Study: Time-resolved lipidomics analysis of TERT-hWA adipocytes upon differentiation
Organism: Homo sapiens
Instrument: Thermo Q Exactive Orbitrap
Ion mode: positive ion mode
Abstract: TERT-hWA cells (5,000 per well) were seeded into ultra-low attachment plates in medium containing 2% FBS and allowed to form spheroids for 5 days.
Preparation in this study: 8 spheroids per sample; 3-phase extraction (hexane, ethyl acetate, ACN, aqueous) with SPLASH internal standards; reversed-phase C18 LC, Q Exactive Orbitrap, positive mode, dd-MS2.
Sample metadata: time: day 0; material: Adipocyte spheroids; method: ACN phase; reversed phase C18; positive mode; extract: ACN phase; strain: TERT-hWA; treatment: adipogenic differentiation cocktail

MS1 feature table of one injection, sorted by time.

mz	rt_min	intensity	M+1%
562.819	15.51	4.2e4	-
312.253	15.55	4.1e4	-
820.779	15.55	3.8e4	-
606.788	15.55	3.8e4	-
1032.774	15.59	4.4e4	-
276.119	15.59	4.2e4	-
513.372	15.64	3.8e4	-
353.194	15.64	3.4e4	-
563.822	15.68	3.8e4	-
644.596	15.73	1.2e5	-
622.614	15.73	7.7e4	-
305.252	15.73	4.4e4	-
316.175	15.77	4.3e4	-
845.800	15.77	3.7e4	-
562.818	15.77	3.6e4	-
279.180	15.82	4.8e4	-
286.275	15.86	4.3e4	-
341.194	15.86	3.7e4	-
285.243	15.86	3.7e4	-
408.333	15.91	3.7e4	-
326.254	15.95	4.6e4	-
606.788	15.95	3.5e4	-
330.264	16.00	3.9e4	-
582.863	16.00	3.8e4	-
351.178	16.00	3.7e4	-
300.114	16.00	3.5e4	-
468.891	16.04	4.7e4	-
381.341	16.04	4.5e4	-
432.919	16.09	3.5e4	-
837.683	16.13	9.1e4	57
327.382	16.13	4.8e4	-
320.244	16.13	4.5e4	-
479.394	16.13	4.3e4	-
1032.774	16.13	4.2e4	-
536.878	16.13	3.7e4	-
277.178	16.18	4.4e4	-
604.791	16.22	4.1e4	-
289.177	16.26	4.5e4	-
348.202	16.26	4.0e4	-
750.560	16.31	3.9e4	-
322.296	16.31	3.9e4	-
384.348	16.31	3.7e4	-
326.269	16.35	4.8e4	-
267.232	16.35	3.7e4	-
572.437	16.35	3.6e4	-
495.835	16.40	4.2e4	-
829.717	16.49	7.6e4	-
312.253	16.49	3.8e4	-
601.472	16.53	4.0e4	-
647.560	16.57	5.7e4	-
583.598	16.62	4.0e4	-
845.800	16.62	3.9e4	-
628.194	16.62	3.8e4	-
820.779	16.66	4.4e4	-
330.264	16.66	4.4e4	-
344.035	16.66	4.2e4	-
375.214	16.66	4.1e4	-
305.252	16.71	5.4e4	-
285.243	16.71	4.7e4	-
274.189	16.71	3.9e4	-
365.346	16.71	3.6e4	-
338.232	16.71	3.6e4	-
377.327	16.75	5.0e4	-
688.200	16.75	4.5e4	-
268.155	16.84	6.1e4	-
321.206	16.84	3.8e4	-
328.248	16.88	4.3e4	-
311.221	16.88	3.9e4	-
920.312	16.93	1.1e5	89
650.646	16.93	1.1e5	-
702.537	16.93	5.6e4	-
378.358	16.93	3.7e4	-
737.575	17.02	5.6e4	-
1032.774	17.02	5.3e4	-
384.348	17.06	4.1e4	-
803.544	17.11	4.9e4	-
538.801	17.11	4.4e4	-
1054.299	17.15	1.5e5	-
330.264	17.15	4.1e4	-
448.351	17.19	4.0e4	-
352.103	17.24	6.7e4	-
318.228	17.24	4.2e4	-
346.032	17.28	4.7e4	-
665.462	17.28	4.3e4	-
555.177	17.33	4.8e4	-
431.238	17.33	4.6e4	-
319.285	17.33	3.9e4	-
585.478	17.33	3.8e4	-
337.163	17.37	4.4e4	-
285.169	17.37	4.3e4	-
279.121	17.37	4.2e4	-
295.943	17.37	4.2e4	-
295.190	17.37	4.1e4	-
332.916	17.42	5.9e4	-
429.319	17.42	5.9e4	-
420.260	17.42	5.4e4	-
750.560	17.42	4.9e4	-
310.201	17.42	4.4e4	-
298.246	17.42	4.1e4	-
560.424	17.42	4.0e4	-
